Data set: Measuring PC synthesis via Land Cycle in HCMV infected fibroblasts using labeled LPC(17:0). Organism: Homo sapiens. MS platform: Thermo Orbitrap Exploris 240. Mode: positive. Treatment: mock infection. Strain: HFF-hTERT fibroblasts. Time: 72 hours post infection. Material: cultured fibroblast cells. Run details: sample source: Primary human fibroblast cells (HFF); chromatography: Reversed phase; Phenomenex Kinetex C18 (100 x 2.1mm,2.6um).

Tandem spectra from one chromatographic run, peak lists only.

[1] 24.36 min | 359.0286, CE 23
349.8340 100
352.0625 100
342.7307 98
170.2076 92
336.1862 90
294.2932 88
128.8514 86

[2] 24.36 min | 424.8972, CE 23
315.0384 100
349.0875 86
420.0192 79
198.2419 79

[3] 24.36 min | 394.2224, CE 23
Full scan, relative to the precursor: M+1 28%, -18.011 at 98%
93.3537 100
56.2094 99
299.6400 97
185.8364 96
53.6351 93
50.6291 92
123.8437 91
113.1821 88
199.5133 85
82.5449 83

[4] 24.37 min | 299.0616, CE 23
299.0619 100
156.4449 55
225.1269 55
205.5853 52
170.2568 50
134.6653 48

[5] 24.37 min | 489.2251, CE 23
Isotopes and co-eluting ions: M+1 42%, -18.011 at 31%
489.2244 100
418.9960 7
149.0329 7
235.9523 6
101.8715 5

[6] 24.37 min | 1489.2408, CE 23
196.3111 100
463.0908 92
233.7550 89
230.4935 87
533.5933 87

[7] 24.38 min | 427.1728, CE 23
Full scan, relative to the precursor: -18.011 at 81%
427.1727 100
250.0184 19
253.8151 19
344.0783 17
179.9476 16
223.9574 16
287.2913 16
107.9659 15

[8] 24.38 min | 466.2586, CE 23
141.3822 100
283.2736 97
413.6420 94
232.1159 93
54.2232 88
211.7679 87
91.5054 87
59.1591 84
64.3988 82
53.5451 79

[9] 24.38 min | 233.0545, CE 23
233.0542 100
145.8773 16
179.8223 15
180.1754 15
194.1474 14
171.2074 14

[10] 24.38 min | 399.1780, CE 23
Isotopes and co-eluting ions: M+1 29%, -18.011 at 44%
399.1776 100
64.8050 3
123.2996 2
204.5204 2
72.4847 2
110.4400 2
70.9537 2
119.3333 2
112.9509 2
138.6390 2

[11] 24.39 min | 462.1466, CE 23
202.0964 100
184.8600 68
111.8863 67
61.9333 66

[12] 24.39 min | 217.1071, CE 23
217.1064 100
155.0704 31
95.9020 24
64.0006 23
100.9492 22
112.1032 22
51.0804 22
84.8980 20
79.9136 19

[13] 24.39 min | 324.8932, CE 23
222.1606 100
303.7858 92
218.1453 87
286.8423 83

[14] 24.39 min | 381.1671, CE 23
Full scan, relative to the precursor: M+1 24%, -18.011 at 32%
381.1673 100
338.4142 6
219.0340 6
122.8427 5

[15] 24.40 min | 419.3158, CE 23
282.9042 100
350.8911 92
271.1849 74
76.8717 71
117.8590 70
107.0352 62

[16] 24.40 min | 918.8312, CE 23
169.0248 100
609.9532 90
228.9407 81
462.1416 80

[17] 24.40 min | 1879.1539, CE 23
301.1425 100
385.5902 97
565.7450 93
849.6855 88
252.4030 85

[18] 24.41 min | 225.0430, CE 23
225.0431 100
204.8016 26

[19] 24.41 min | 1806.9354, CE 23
287.9515 100
162.7100 98
1633.3229 97
346.1854 95
221.4373 94
319.6361 94
1176.5096 93
641.9244 88
432.1841 87
367.4679 86
496.4794 86
463.7748 84
346.5253 82
244.9765 80
208.5742 80
177.9428 73

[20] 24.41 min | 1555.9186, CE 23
1246.3538 100
1254.2032 85
589.7550 84
1109.8649 83
813.6257 81
633.1586 79
1192.8655 78
182.5617 77
172.7187 76
530.0788 76
775.6998 76
434.2178 73
650.8312 73

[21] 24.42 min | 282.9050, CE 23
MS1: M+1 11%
214.9163 100
112.9553 82
104.8546 76

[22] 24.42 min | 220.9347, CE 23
90.9767 100
203.0849 83
159.8146 19
93.8933 17
202.8499 17
193.1442 16
102.1108 16

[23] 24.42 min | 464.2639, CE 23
115.3486 100
216.6963 94
171.8482 93
273.8094 90
255.0263 90
55.2641 89
67.7024 87
134.8110 87
68.8364 87
71.3804 86
65.6206 86
202.5662 85
55.5932 82
55.4363 82
147.7110 82
269.5271 80
140.5962 80

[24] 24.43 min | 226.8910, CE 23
54.5802 100
172.5757 93
105.0739 92
54.7674 90
118.2719 89
129.3350 87
75.9596 86
80.1504 84
83.2181 83

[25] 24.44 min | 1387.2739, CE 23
1368.3545 100
468.9257 87
773.8735 80
1169.8564 78
271.2863 78
946.4506 77
196.2034 75

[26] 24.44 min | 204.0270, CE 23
204.0270 100
89.9689 15

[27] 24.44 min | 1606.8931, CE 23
1600.0446 100
191.7760 97
858.4520 95
157.5148 95
400.7290 90
915.5872 88
278.7430 87
287.6246 86
1150.1667 85
215.9704 83
298.2078 81
326.6717 81
182.4402 79
161.2145 79
473.7162 78

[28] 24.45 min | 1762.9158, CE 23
259.5630 100
339.3346 95
171.4156 93
1761.2330 89
1143.9436 84
371.9732 81

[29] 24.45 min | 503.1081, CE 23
299.0623 100
415.0370 89
281.0508 71
92.1181 27
457.8402 27
149.0445 26
455.9081 24

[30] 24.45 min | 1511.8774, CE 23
992.9523 100
517.7156 96
939.0510 95
288.6287 95
233.5366 95
414.3361 85
813.7178 85
169.0390 84
373.2520 77

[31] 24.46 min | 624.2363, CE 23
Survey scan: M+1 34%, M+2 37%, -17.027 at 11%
295.1031 100
239.0950 93
351.3780 62
286.7682 60
369.1223 59
401.8794 57
99.1033 55

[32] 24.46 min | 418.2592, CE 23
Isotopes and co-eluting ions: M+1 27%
282.9046 100
122.9415 74
404.9013 71
189.8648 68
296.8170 66
238.8269 61
304.3357 57

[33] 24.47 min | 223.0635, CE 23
223.0637 100
111.0476 10
151.0702 10
202.8846 9

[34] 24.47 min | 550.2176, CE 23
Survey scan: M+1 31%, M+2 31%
155.5605 100
71.9165 95
80.3982 94
498.4449 86
77.7831 85
124.8850 83

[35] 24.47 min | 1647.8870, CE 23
875.6002 100
296.0355 100
569.5891 96
484.8457 92
1011.6371 88
153.0574 82
266.3618 78

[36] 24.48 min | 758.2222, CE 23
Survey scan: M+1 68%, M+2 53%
299.0617 100
429.0891 56
503.1077 55
415.0364 39
355.0703 36
359.0284 33
281.0512 31
239.0947 18
149.0451 12
221.0845 12
225.0431 12
341.0187 9
295.1040 9
167.0557 8
758.2222 7
475.0032 6
80.9480 4
172.1601 3
231.9544 3
232.7859 3
588.4026 3

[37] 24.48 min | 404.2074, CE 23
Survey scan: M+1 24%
118.5530 100
128.2325 97
53.0884 95
115.5123 93
89.4777 88
120.5921 88
57.5428 83
76.7648 83
264.7635 82
51.6896 79
81.0992 77
78.0711 76
58.2988 75

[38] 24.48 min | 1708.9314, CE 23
237.0989 100
1129.2898 97
1093.2385 96
256.9966 95
425.1586 94
619.7841 94
1464.4221 93
300.8908 91
1523.0104 91
852.2432 90
1121.5183 86
312.7424 81

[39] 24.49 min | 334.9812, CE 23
205.0233 100
62.3675 35
74.9670 29
127.2243 29
280.6470 28
100.1514 28
67.4789 28
73.6348 26
75.4251 26

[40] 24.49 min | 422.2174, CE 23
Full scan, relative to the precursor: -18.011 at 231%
381.2855 100
243.1163 97
77.0246 96
77.0217 94
159.8365 91
391.2374 89
240.9744 87

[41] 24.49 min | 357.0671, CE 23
357.0681 100
172.0723 22
123.1421 18
133.1128 16
91.9743 16
287.0054 15
262.1787 15

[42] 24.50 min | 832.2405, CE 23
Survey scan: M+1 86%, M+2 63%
355.0703 100
299.0614 33
239.0953 19
429.0891 14
281.0520 11
221.0846 9
415.0377 9
500.3932 9
743.1000 8
347.9998 8
503.1072 8
124.9897 7
180.8365 6
508.5500 6
127.1105 6

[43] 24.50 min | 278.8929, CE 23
60.5845 100
242.9704 95
54.1903 94
50.2553 94
56.2423 91
126.4627 90
127.8378 88
55.6742 87

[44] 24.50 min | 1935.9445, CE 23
723.2101 100
244.1445 86
555.7169 86
1196.6840 83
204.6769 83
413.0114 77
584.4104 75

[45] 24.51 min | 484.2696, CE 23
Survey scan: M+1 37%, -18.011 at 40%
484.2740 100
105.0520 34
175.0917 32
95.0942 30
351.0659 29
118.0668 27

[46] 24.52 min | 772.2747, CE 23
487.4389 100
88.9779 95
221.0849 93
107.9670 87
431.1230 82
555.8267 80
167.0702 79
94.1027 78
162.9814 72

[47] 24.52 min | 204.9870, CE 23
204.9872 100
80.1012 9
60.9092 9

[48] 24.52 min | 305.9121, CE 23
55.1535 100
104.3506 100
50.0683 99
120.6240 97
128.2158 95
77.5540 93
54.5750 91
161.3743 91
54.6476 90
168.8931 90
67.8271 90
148.8548 88
67.5817 88
108.3213 84
77.4608 75

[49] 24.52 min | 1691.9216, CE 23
1101.7551 100
439.0755 84
1440.2966 81
217.3255 73

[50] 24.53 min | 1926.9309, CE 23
686.1967 100
312.4671 99
538.9780 99
1012.9499 96
1491.2264 96
971.8052 87
386.8010 87
640.9282 87
223.7606 85

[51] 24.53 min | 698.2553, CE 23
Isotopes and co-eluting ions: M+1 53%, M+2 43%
369.1222 100
239.0954 83
295.1036 77
221.0849 45
225.0446 34
625.9541 33
155.0742 30
654.7473 28
100.9951 27

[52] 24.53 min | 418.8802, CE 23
58.3392 100
172.3602 92
112.7788 90
174.4956 87
133.6157 85
182.2381 85
129.4090 83
76.2183 82
417.1655 81
154.4608 79
154.1590 74

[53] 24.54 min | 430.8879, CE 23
361.0266 100
359.0286 74
202.0656 73
376.0095 54
150.1803 53
360.0284 46
214.8543 44
427.3859 43
294.9453 42
110.9922 42
84.9281 42

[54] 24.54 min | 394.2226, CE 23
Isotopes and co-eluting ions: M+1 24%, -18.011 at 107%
202.0655 100
229.1128 64
207.9505 63
308.3850 59
201.9391 53

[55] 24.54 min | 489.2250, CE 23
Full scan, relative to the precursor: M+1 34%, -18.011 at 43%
489.2241 100
355.9427 6
249.9511 6
130.9866 5
98.0694 5

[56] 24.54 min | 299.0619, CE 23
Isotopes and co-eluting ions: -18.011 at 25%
299.0623 100
239.2507 63
202.9006 57
208.9362 55
154.0636 53
99.0700 51

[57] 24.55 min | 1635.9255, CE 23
1288.0171 100
452.9085 94
226.8860 91
477.6194 85
310.1187 79
204.9000 70

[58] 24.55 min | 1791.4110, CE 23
1022.3420 100
408.6133 96
845.6187 95
501.2115 90
562.7935 87
391.2230 86
437.3160 85
231.6258 84
312.9218 82
488.5910 82
331.5426 80

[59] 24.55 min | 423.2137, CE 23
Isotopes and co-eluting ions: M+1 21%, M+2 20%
423.2139 100
150.1278 7
188.0979 6
279.0396 6
108.1377 6

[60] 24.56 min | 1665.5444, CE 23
1454.9510 100
1530.7897 88
202.2682 87
200.5126 84
764.9283 81
335.9191 81
342.1311 80
592.3737 75
199.4839 73
177.5643 72
604.6774 71

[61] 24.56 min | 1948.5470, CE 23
431.5035 100
1014.1077 98
1312.4148 97
522.0741 89
347.8999 87
186.8743 87
618.8376 86
475.7225 83
294.4261 80
621.6204 79
285.3599 78

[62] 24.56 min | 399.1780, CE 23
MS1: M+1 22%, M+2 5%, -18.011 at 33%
399.1778 100
52.9839 2
174.8404 2
218.2607 2
102.0465 2
132.0490 2
182.1680 2
153.8176 2
308.3212 2

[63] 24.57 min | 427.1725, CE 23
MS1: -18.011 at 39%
427.1728 100
202.0657 25
396.4171 16
208.9078 15
52.9056 15
